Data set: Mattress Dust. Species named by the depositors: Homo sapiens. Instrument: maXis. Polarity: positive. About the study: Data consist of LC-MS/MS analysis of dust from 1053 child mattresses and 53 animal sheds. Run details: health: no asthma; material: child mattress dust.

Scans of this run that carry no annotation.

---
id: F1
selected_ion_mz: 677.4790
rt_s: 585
moz: [677.4788]
height: [100]

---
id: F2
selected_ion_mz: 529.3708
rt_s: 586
moz: [529.3719]
height: [100]

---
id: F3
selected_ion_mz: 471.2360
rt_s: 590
moz: [471.2358, 142.9381, 339.3220, 391.2834, 347.2556]
height: [100, 21, 9, 4, 4]

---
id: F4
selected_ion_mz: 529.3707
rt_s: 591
moz: [529.3699, 283.2634, 171.1372, 471.2319, 284.2644]
height: [100, 11, 6, 3, 3]

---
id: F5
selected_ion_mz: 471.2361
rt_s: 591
moz: [471.2374, 142.9381, 339.3211]
height: [100, 23, 5]

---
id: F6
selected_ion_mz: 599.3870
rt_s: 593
moz: [599.3872, 133.0840, 166.0893, 188.0969]
height: [100, 7, 5, 4]

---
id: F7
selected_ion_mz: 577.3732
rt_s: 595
moz: [577.3723, 333.1895, 133.0879, 575.4108, 177.1134]
height: [100, 6, 5, 3, 3]

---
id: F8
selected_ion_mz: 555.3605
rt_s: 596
moz: [555.3596, 133.0870, 144.0762, 311.2939, 166.0887, 333.1877, 515.2646, 377.2107, 177.1117, 375.1995]
height: [100, 5, 5, 4, 3, 3, 2, 2, 2, 2]

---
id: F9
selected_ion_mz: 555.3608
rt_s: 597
moz: [555.3610, 515.2595, 177.1138, 516.2621, 199.1306, 414.3248, 377.2176, 221.1371]
height: [100, 12, 6, 4, 4, 4, 3, 3]

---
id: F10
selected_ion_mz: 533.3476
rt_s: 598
moz: [533.3478, 457.3514, 531.3879, 177.1104, 133.0857, 144.0759]
height: [100, 10, 4, 3, 3, 2]

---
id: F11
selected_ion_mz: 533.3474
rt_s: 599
moz: [533.3477, 457.3483, 177.1112, 166.0905, 377.2155, 221.1387, 333.1887, 133.0867, 525.2874, 435.3639]
height: [100, 26, 4, 3, 3, 3, 3, 3, 3, 2]

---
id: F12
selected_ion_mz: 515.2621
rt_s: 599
moz: [515.2614, 142.9387, 395.3140, 512.8354, 133.0863, 512.3373, 435.3090, 397.2678, 239.1462]
height: [100, 9, 7, 5, 4, 4, 3, 3, 3]

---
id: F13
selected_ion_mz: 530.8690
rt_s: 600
moz: [133.0870, 333.1923, 239.1466, 289.1617, 377.2113, 177.1111]
height: [100, 60, 58, 54, 50, 49]

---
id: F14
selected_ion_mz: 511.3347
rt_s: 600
moz: [511.3346, 144.0755, 377.2120, 133.0859, 481.2643, 177.1110]
height: [100, 4, 3, 3, 2, 2]

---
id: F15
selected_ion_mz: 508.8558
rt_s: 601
moz: [133.0869, 177.1103, 166.0883, 377.2186, 144.0762, 481.2672]
height: [100, 62, 58, 35, 33, 29]

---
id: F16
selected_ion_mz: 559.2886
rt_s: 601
moz: [559.2873, 142.9400, 439.3376, 144.0751, 557.3629]
height: [100, 6, 5, 4, 4]

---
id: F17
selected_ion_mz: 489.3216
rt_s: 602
moz: [489.3208, 177.1095, 133.0851, 413.3207, 377.2127, 333.1858, 144.0750]
height: [100, 5, 5, 2, 2, 2, 2]

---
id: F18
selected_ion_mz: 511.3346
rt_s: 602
moz: [511.3323, 144.0756, 133.0858, 166.0882]
height: [100, 9, 8, 5]

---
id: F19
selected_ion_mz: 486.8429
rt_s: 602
moz: [177.1116, 133.0851, 481.2585, 188.1010, 144.0763, 377.2116, 437.2330, 166.0882, 367.3578, 221.1358]
height: [100, 92, 88, 87, 75, 60, 57, 54, 53, 53]

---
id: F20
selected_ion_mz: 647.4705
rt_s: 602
moz: [647.4712, 527.3889]
height: [100, 2]

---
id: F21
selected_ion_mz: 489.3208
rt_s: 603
moz: [489.3204, 133.0862, 144.0755, 367.3586, 413.3286, 487.3597, 368.3659]
height: [100, 7, 5, 5, 4, 4, 4]

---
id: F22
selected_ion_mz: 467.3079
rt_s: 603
moz: [467.3082, 166.0888, 133.0859, 144.0742, 377.2169]
height: [100, 6, 4, 4, 3]

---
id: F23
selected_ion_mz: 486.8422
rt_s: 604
moz: [367.3549, 133.0849, 368.3563, 177.1108, 485.3388, 481.2666, 166.0903, 144.0759, 377.2135]
height: [100, 76, 68, 66, 47, 46, 46, 41, 38]

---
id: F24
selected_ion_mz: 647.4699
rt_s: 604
moz: [647.4710, 527.3890]
height: [100, 4]

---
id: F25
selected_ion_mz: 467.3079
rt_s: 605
moz: [467.3081, 133.0855, 177.1143, 333.1939, 377.2122, 144.0775]
height: [100, 11, 6, 4, 4, 4]

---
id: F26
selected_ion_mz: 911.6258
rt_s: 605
moz: [911.6276, 133.0841]
height: [100, 2]

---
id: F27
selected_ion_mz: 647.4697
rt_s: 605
moz: [647.4704, 527.3914]
height: [100, 5]

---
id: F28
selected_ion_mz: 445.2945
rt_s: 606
moz: [445.2943, 437.2409, 133.0864]
height: [100, 10, 8]

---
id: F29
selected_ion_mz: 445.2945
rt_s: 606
moz: [445.2936]
height: [100]

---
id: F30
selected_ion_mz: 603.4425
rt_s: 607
moz: [603.4436, 603.3129, 603.5432]
height: [100, 19, 4]

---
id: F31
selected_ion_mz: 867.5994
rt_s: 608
moz: [867.6010, 133.0898]
height: [100, 2]

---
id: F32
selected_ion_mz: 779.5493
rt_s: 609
moz: [779.5495, 177.1130]
height: [100, 1]

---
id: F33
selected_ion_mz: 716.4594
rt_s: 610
moz: [716.4601, 633.4522, 634.4593, 144.0759, 133.0875, 177.1098, 635.4520, 166.0888, 421.2443]
height: [100, 11, 11, 7, 7, 6, 4, 4, 4]

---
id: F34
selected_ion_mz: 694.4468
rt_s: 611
moz: [691.4967, 692.5001, 694.4465, 691.3655, 692.3705, 166.0916, 283.2618, 133.0854, 177.1125, 144.0752]
height: [100, 82, 82, 22, 17, 5, 5, 4, 3, 3]

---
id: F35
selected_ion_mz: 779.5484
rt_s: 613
moz: [779.5482, 211.2403, 184.0755]
height: [100, 2, 1]

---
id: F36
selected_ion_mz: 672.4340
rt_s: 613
moz: [672.4334, 144.0757, 283.2611, 133.0840, 177.1112, 166.0890, 284.2650, 590.4326, 589.4271]
height: [100, 5, 5, 4, 4, 3, 3, 2, 2]

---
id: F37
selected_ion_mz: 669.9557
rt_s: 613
moz: [283.2604, 133.0861, 177.1119, 144.0755, 166.0892, 284.2674, 188.1029, 589.4255]
height: [100, 54, 41, 37, 23, 22, 18, 15]

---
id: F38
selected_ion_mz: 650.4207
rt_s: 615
moz: [647.4697, 650.4197, 648.4725, 283.2609, 133.0876, 333.1880, 144.0764]
height: [100, 81, 55, 3, 3, 2, 2]

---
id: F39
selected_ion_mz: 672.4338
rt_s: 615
moz: [283.2623, 672.4351, 133.0857, 284.2664, 177.1116, 628.4096]
height: [100, 81, 30, 24, 22, 8]

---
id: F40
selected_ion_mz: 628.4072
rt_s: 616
moz: [628.4073, 283.2625, 177.1106, 133.0865, 144.0759, 333.1883, 284.2675, 377.2146, 166.0896, 188.1024]
height: [100, 7, 3, 3, 3, 2, 2, 2, 1, 1]

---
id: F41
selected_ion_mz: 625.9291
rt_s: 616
moz: [283.2608, 133.0852, 144.0764, 177.1102, 284.2660, 255.2325, 166.0896, 188.1030, 421.2400, 333.1870]
height: [100, 73, 36, 35, 34, 26, 26, 23, 21, 21]

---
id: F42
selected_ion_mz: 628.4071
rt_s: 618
moz: [628.4077, 283.2623, 133.0869, 177.1113, 144.0738, 284.2633]
height: [100, 30, 12, 9, 7, 5]

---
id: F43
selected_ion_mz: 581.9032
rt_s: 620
moz: [177.1111, 133.0862, 283.2639, 282.2768, 377.2123, 144.0764, 325.3144, 188.1034, 221.1374]
height: [100, 82, 48, 44, 37, 37, 30, 21, 20]

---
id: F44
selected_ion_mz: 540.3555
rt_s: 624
moz: [540.3552, 497.2787, 498.2799, 479.3461, 480.3509, 441.2139, 177.1103, 133.0857, 144.0788, 442.2191]
height: [100, 30, 12, 10, 7, 5, 5, 5, 5, 3]

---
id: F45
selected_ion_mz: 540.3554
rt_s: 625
moz: [540.3549, 497.2777, 498.2820, 177.1122, 144.0748, 441.2101]
height: [100, 21, 12, 8, 5, 5]

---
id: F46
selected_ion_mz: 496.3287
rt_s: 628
moz: [496.3289, 166.0896, 177.1147, 133.0860, 144.0769, 437.2270, 481.2555, 441.2166, 377.2206]
height: [100, 7, 6, 6, 6, 5, 5, 4, 4]

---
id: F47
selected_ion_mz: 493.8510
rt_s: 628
moz: [133.0861, 177.1114, 377.2115, 144.0763, 333.1842, 363.1778]
height: [100, 85, 72, 66, 61, 51]

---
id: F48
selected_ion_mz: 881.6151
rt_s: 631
moz: [881.6155, 878.6620]
height: [100, 2]

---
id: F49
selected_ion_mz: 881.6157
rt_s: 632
moz: [881.6164]
height: [100]

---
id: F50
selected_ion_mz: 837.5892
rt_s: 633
moz: [837.5877]
height: [100]

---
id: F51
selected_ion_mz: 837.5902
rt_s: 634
moz: [837.5905]
height: [100]

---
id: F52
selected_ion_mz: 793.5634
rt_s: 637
moz: [793.5651, 184.0759]
height: [100, 2]

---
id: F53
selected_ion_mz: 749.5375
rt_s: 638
moz: [749.5378, 184.0746]
height: [100, 1]

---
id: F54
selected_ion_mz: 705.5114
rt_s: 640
moz: [705.5120, 309.2741, 184.0710, 178.1147, 702.4384]
height: [100, 1, 1, 1, 1]

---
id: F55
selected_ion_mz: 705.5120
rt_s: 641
moz: [705.5123, 184.0718, 133.0843, 703.4572]
height: [100, 3, 2, 1]

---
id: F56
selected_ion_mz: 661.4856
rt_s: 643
moz: [661.4860, 641.3961]
height: [100, 1]

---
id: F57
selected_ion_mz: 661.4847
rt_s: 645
moz: [661.4844, 133.0879]
height: [100, 4]

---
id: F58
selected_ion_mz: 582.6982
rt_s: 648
moz: [582.6988, 166.0886, 177.1116, 133.0844, 188.1031, 377.2125, 421.2404, 210.1144, 144.0754, 427.2965]
height: [100, 18, 15, 13, 12, 11, 11, 10, 10, 8]

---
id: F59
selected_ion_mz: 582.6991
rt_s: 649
moz: [582.6968, 144.0772, 166.0884, 133.0884, 188.1018, 421.2385, 177.1111, 377.2141, 333.1880]
height: [100, 21, 20, 17, 14, 14, 13, 13, 11]

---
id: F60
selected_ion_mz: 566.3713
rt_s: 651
moz: [133.0867, 421.2445, 333.1862, 177.1120, 166.0900, 144.0768, 377.2144, 210.1167, 463.2491, 188.1027]
height: [100, 88, 72, 71, 54, 45, 39, 36, 36, 32]
